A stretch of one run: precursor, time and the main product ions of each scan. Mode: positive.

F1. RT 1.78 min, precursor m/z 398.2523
{"mass_to_charge": [171.014, 226.148, 253.174, 310.083, 338.195, 363.206, 378.241, 379.436, 383.262, 393.657], "intensity": [57, 62, 83, 100, 76, 85, 56, 76, 83, 71]}

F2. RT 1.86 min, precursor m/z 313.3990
{"mass_to_charge": [123.068, 163.116, 172.203, 224.991, 227.138, 239.195, 253.178, 257.106, 267.116, 277.870], "intensity": [76, 48, 51, 56, 45, 66, 45, 100, 45, 54]}

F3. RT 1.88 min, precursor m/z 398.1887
{"mass_to_charge": [161.114, 171.049, 253.100, 271.098, 272.241, 310.134, 363.267, 378.306, 379.396, 392.344], "intensity": [20, 21, 36, 25, 22, 36, 100, 48, 20, 21]}

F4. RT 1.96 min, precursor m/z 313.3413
{"mass_to_charge": [125.007, 169.147, 183.084, 191.023, 243.116, 257.247, 267.081, 267.866, 295.202, 297.773], "intensity": [70, 49, 59, 37, 43, 100, 64, 72, 40, 47]}

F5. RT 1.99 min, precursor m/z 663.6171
{"mass_to_charge": [495.206, 496.259, 549.271, 551.253, 552.214, 607.316, 608.072, 608.326, 608.544, 645.007], "intensity": [54, 35, 15, 100, 40, 99, 18, 25, 16, 15]}

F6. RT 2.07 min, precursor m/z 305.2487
{"mass_to_charge": [187.115, 229.053, 241.084, 244.178, 258.085, 280.768, 286.209, 287.027, 289.086, 301.022], "intensity": [51, 100, 63, 62, 75, 99, 75, 72, 82, 58]}

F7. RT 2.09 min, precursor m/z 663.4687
{"mass_to_charge": [495.189, 496.278, 527.803, 550.914, 551.312, 552.206, 607.348, 608.380, 638.835, 639.945], "intensity": [23, 10, 10, 10, 64, 41, 100, 22, 9, 11]}

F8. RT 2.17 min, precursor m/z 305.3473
{"mass_to_charge": [130.084, 137.084, 159.960, 210.178, 246.232, 273.033, 275.991, 278.334, 286.272, 301.304], "intensity": [28, 28, 31, 54, 71, 100, 38, 60, 37, 30]}

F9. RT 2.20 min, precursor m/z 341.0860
{"mass_to_charge": [123.106, 130.021, 137.061, 153.178, 181.116, 248.086, 265.146, 298.772, 312.145, 321.290], "intensity": [63, 53, 50, 57, 61, 91, 67, 59, 100, 79]}

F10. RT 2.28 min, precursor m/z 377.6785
{"mass_to_charge": [157.066, 159.045, 171.086, 195.123, 197.210, 201.178, 251.122, 252.096, 253.133, 359.202], "intensity": [70, 40, 38, 39, 33, 32, 100, 56, 48, 41]}

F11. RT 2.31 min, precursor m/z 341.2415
{"mass_to_charge": [109.060, 121.116, 267.178, 282.147, 296.214, 297.959, 308.022, 322.272, 324.228, 325.022], "intensity": [64, 84, 61, 100, 69, 93, 85, 58, 62, 100]}

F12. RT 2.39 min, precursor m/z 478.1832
{"mass_to_charge": [312.004, 342.081, 373.909, 415.324, 433.776, 444.166, 448.119, 451.872, 459.835, 468.522], "intensity": [13, 100, 11, 19, 11, 13, 14, 15, 10, 20]}

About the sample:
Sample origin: Fungi
Instrument: amaZon X
Preparation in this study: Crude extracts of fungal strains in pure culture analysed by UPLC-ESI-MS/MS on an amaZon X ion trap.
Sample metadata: setting: root endosphere isolate; material: crude extract of pure fungal culture; method: UPLC-ESI-MS/MS, amaZon X
Title: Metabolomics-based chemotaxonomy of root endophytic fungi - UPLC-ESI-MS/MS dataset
